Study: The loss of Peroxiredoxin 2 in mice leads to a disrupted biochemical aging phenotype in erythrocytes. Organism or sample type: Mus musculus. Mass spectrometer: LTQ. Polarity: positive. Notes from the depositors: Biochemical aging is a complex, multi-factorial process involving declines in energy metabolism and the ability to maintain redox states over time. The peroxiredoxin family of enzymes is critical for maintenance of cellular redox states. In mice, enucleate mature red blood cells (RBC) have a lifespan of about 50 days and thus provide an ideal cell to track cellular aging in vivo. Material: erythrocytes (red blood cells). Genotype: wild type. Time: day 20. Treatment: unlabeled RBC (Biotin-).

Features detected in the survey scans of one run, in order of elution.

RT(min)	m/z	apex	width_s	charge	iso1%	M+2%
5.67	737.5	1.9e4	3	-	-	-
5.67	778.1	1.5e4	9	-	-	-
5.67	374.3	1.4e4	11	-	-	-
5.67	740.8	1.3e4	1	-	-	-
5.67	214.2	1.2e4	6	-	-	-
5.68	770.5	4.6e4	5	-	-	-
5.68	773.5	3.9e4	4	-	-	-
5.68	817.6	3.6e4	7	-	-	-
5.68	558.2	2.2e4	2	1	42	-
5.68	722.7	1.9e4	3	-	-	-
5.68	647.6	1.3e4	3	-	-	-
5.68	930.3	1.1e4	6	-	-	-
5.68	739.8	1.1e4	2	-	-	-
5.68	640.5	9.3e3	2	-	-	-
5.68	546.4	8.6e3	2	-	-	-
5.68	802.6	8.1e3	3	-	-	-
5.68	772.4	4.0e4	5	-	-	-
5.68	771.5	3.9e4	6	-	-	-
5.68	282.3	3.2e4	2	-	-	-
5.68	819.4	3.0e4	6	-	-	-
5.68	508.4	2.6e4	4	-	-	-
5.68	853.5	8.2e3	3	-	-	-
5.68	517.3	8.0e3	4	-	-	-
5.68	221.2	7.5e3	4	-	-	-
5.69	348.2	1.8e4	2	-	-	-
5.69	646.6	1.4e4	3	-	-	-
5.69	777.3	1.3e4	3	-	-	-
5.69	791.5	1.1e4	2	-	-	-
5.69	726.5	1.1e4	3	-	-	-
5.69	827.2	1.0e4	2	-	-	-
5.69	238.2	6.1e3	5	-	-	-
5.70	681.9	3.2e4	8	-	-	-
5.70	850.3	2.5e4	3	-	-	-
5.70	817.0	2.0e4	4	-	-	-
5.70	804.4	1.7e4	9	-	-	-
5.70	756.6	1.5e4	2	-	-	-
5.70	190.1	1.2e4	4	-	-	-
5.70	194.1	1.1e4	3	-	-	-
5.70	742.4	8.3e3	5	-	-	-
5.70	818.5	5.1e4	6	-	-	-
5.70	751.7	1.7e4	2	-	-	-
5.70	861.4	1.5e4	4	-	-	-
5.70	707.5	1.2e4	4	-	-	-
5.70	233.2	1.0e4	8	-	-	-
5.70	701.4	8.5e3	4	-	-	-
5.70	137.2	6.7e3	4	-	-	-
5.71	763.5	5.4e4	5	-	-	-
5.71	512.0	5.1e4	2	-	-	-
5.71	453.3	4.2e4	6	-	-	-
5.71	818.0	4.0e4	4	-	-	-
5.71	716.4	1.3e4	2	-	-	-
5.71	956.8	1.1e4	2	-	-	-
5.71	514.2	9.9e3	6	-	-	-
5.71	728.6	6.7e3	4	-	-	-
5.72	851.4	2.7e4	2	-	-	-
5.72	672.5	2.0e4	2	-	-	-
5.72	507.5	1.1e4	8	-	-	-
5.72	504.7	1.0e4	4	-	-	-
5.72	796.5	4.1e4	5	-	-	-
5.72	801.6	2.5e4	3	-	-	-
5.72	375.2	2.5e4	2	-	-	-
5.72	310.4	2.2e4	2	-	-	-
5.72	703.6	1.2e4	4	-	-	-
5.72	460.3	1.1e4	2	-	-	-
5.72	247.2	8.5e3	5	-	-	-
5.72	531.5	7.7e3	4	-	-	-
5.72	890.4	7.5e3	5	-	-	-
5.72	746.6	6.2e3	3	-	-	-
5.73	779.6	2.9e4	5	-	-	-
5.73	754.4	2.7e4	6	-	-	-
5.73	584.5	2.0e4	3	-	-	-
5.73	774.4	1.8e4	2	-	-	-
5.73	406.5	1.7e4	2	-	-	-
5.73	862.4	1.6e4	8	-	-	-
5.73	841.6	1.5e4	3	-	-	-
5.73	702.6	9.5e3	5	-	-	-
5.73	500.1	9.1e3	3	-	-	-
5.73	648.5	8.9e3	3	-	-	-
5.73	138.1	6.1e3	6	-	-	-
5.74	399.1	5.8e4	2	-	-	-
5.74	384.2	5.2e4	4	-	-	-
5.74	563.3	4.6e4	2	1	38	-
5.74	482.3	3.8e4	2	-	-	-
5.74	207.2	2.6e4	4	-	-	-
5.74	160.3	2.5e4	12	-	-	-
5.74	850.5	1.8e4	3	-	-	-
5.74	428.1	1.7e4	5	-	-	-
5.74	540.4	1.7e4	2	-	-	-
5.74	241.2	1.7e4	3	-	-	-
5.74	844.6	1.6e4	4	-	-	-
5.74	614.0	1.6e4	2	-	-	-
5.74	257.2	1.5e4	4	-	-	-
5.74	553.3	1.4e4	3	-	-	-
5.74	415.3	1.4e4	4	-	-	-
5.74	876.7	9.1e3	5	-	-	-
5.74	711.3	6.3e3	4	-	-	-
5.74	798.5	3.6e4	4	-	-	-
5.74	802.5	3.4e4	2	1	34	-
5.74	496.3	2.9e4	3	1	33	-
5.74	398.3	2.6e4	4	-	-	-
